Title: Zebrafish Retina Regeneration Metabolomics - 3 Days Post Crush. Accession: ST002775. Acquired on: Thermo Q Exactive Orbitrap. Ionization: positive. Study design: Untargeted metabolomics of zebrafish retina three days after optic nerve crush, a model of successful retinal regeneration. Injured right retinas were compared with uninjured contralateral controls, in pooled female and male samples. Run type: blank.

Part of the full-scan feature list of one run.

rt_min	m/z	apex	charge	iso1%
6.95	144.952	4.0e4	-	-
6.95	445.973	3.5e4	-	-
6.95	172.133	3.0e4	-	-
6.97	736.724	5.2e4	-	-
6.97	398.839	4.9e4	-	-
6.97	384.869	3.4e4	-	-
6.97	121.101	3.4e4	-	-
6.97	152.071	3.1e4	-	-
6.97	193.159	3.0e4	-	-
6.97	436.342	3.0e4	-	-
6.97	112.112	2.8e4	-	-
6.99	195.930	2.9e4	-	-
6.99	269.174	2.6e4	-	-
7.01	264.911	5.0e4	-	-
7.01	120.066	2.6e4	-	-
7.01	172.097	2.4e4	-	-
7.02	324.928	4.2e4	-	-
7.02	174.992	3.4e4	-	-
7.02	235.205	2.5e4	-	-
7.04	458.860	5.1e4	-	-
7.04	722.723	4.2e4	-	-
7.04	115.088	3.2e4	-	-
7.04	142.951	3.1e4	-	-
7.04	199.133	3.0e4	-	-
7.04	187.096	2.4e4	-	-
7.06	179.048	5.3e4	-	-
7.06	336.894	5.2e4	-	-
7.06	620.775	4.2e4	-	-
7.06	98.072	3.4e4	-	-
7.06	136.062	2.9e4	-	-
7.06	692.760	2.6e4	-	-
7.08	602.764	6.1e4	-	-
7.08	489.789	4.5e4	-	-
7.08	467.808	4.1e4	-	-
7.08	394.949	3.8e4	-	-
7.08	165.147	3.6e4	-	-
7.08	97.065	3.2e4	-	-
7.08	210.133	2.5e4	-	-
7.09	256.927	6.0e4	-	-
7.09	550.820	5.3e4	-	-
7.09	102.055	4.3e4	-	-
7.11	302.946	3.6e4	-	-
7.11	274.092	3.5e4	-	-
7.11	550.217	3.3e4	-	-
7.13	176.961	5.9e4	-	-
7.13	373.911	3.6e4	-	-
7.13	121.029	3.3e4	-	-
7.13	670.779	3.0e4	-	-
7.15	494.793	4.9e4	-	-
7.15	472.811	3.5e4	-	-
7.15	142.945	3.0e4	-	-
7.15	97.040	2.9e4	-	-
7.15	292.102	2.8e4	-	-
7.16	352.852	4.4e4	-	-
7.16	101.079	3.0e4	-	-
7.18	390.849	5.1e4	-	-
7.18	212.100	3.2e4	-	-
7.18	634.738	3.2e4	-	-
7.20	468.816	4.6e4	-	-
7.20	140.996	4.3e4	-	-
7.20	516.775	3.9e4	-	-
7.20	195.930	3.8e4	-	-
7.20	396.816	3.7e4	-	-
7.20	445.826	3.3e4	-	-
7.20	193.107	3.2e4	-	-
7.20	162.058	2.7e4	-	-
7.22	338.901	4.4e4	-	-
7.22	213.941	4.1e4	-	-
7.22	187.133	3.3e4	-	-
7.22	131.962	3.1e4	-	-
7.23	145.954	5.7e4	-	-
7.23	274.862	5.5e4	-	-
7.23	374.835	5.3e4	-	-
7.23	252.144	5.2e4	-	-
7.23	270.891	4.0e4	-	-
7.23	121.101	3.0e4	-	-
7.25	161.969	5.4e4	-	-
7.25	295.902	4.6e4	-	-
7.25	180.107	2.8e4	-	-
7.25	137.096	2.8e4	-	-
7.27	199.101	3.5e4	-	-
7.27	139.988	3.2e4	-	-
7.30	320.287	3.0e4	-	-
7.32	280.092	4.3e4	-	-
7.32	141.127	3.5e4	-	-
7.34	201.123	2.6e4	-	-
7.36	332.279	4.5e4	-	-
7.36	358.201	4.4e4	-	-
7.36	411.865	4.1e4	-	-
7.36	75.100	3.9e4	-	-
7.36	172.106	3.5e4	-	-
7.36	240.131	2.8e4	-	-
7.36	269.174	2.8e4	-	-
7.37	251.124	5.1e4	-	-
7.37	180.086	4.8e4	-	-
7.37	304.284	4.3e4	-	-
7.37	302.269	3.8e4	-	-
7.37	212.100	3.4e4	-	-
7.37	164.136	3.3e4	-	-
7.37	264.253	3.3e4	-	-
